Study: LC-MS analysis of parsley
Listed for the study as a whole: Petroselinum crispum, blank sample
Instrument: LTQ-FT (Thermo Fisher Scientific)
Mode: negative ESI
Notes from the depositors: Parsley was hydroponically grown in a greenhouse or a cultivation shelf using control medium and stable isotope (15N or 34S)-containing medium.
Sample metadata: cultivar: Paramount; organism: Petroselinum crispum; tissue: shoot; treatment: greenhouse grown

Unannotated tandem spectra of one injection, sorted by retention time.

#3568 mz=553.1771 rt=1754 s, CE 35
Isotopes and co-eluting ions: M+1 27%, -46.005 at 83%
535.2314  258
534.1884  126
509.2523  476
508.1588  185
507.2369  999
504.4531  41
501.3745  47
490.9820  37
455.1562  158
387.4230  38

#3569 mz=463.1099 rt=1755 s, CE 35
445.1323  526
419.1975  60
331.0610  999
313.0479  77
287.2006  104
269.1470  61
179.0041  41
169.0727  57
168.0712  156
167.1221  81

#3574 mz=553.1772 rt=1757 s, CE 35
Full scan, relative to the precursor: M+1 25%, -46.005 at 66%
535.1998  241
534.1741  176
509.2217  453
508.1763  181
507.1410  999
504.3364  90
493.3032  57
469.4770  55
455.1509  122
253.9813  55

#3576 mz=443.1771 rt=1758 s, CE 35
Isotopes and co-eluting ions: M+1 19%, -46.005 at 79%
425.1051  311
397.2915  999

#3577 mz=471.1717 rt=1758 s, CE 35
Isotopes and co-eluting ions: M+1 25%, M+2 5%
452.7529  58
425.2664  107
353.2675  999
343.1309  43

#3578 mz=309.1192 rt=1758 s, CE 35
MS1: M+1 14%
291.2498  249
217.2578  260
147.1133  341
146.0801  253
143.0115  473
130.9838  298
129.0473  401
119.0178  999
112.9494  831
100.9276  733

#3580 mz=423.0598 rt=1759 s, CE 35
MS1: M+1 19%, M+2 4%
343.1892  139
261.0158  999
242.9546  121
215.0154  291
198.9702  831
181.1047  54

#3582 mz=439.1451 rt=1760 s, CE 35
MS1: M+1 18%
421.1651  999
397.2141  93
395.3518  103
379.1645  613
377.1290  197
351.2337  103
321.2248  89
263.0646  501
175.0455  297
161.0077  205

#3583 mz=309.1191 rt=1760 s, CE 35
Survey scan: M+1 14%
263.2478  285
217.2148  319
147.1352  308
146.1032  417
142.9790  471
131.0476  230
128.9719  388
118.9124  999
112.8790  924
100.9793  736

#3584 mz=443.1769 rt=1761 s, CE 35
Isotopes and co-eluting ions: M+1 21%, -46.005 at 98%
425.1648  355
397.1883  999
383.2257  33
306.1593  36
157.1226  41

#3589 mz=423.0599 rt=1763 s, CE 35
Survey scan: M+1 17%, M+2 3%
379.3386  31
343.1860  118
261.0309  999
242.8940  133
215.0846  293
199.0790  880
181.0237  57

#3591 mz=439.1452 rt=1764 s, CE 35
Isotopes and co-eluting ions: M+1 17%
421.2836  999
393.2147  69
379.1556  645
377.1780  308
351.1393  116
321.2245  119
263.0687  483
175.0587  382
160.9889  215
156.9617  131
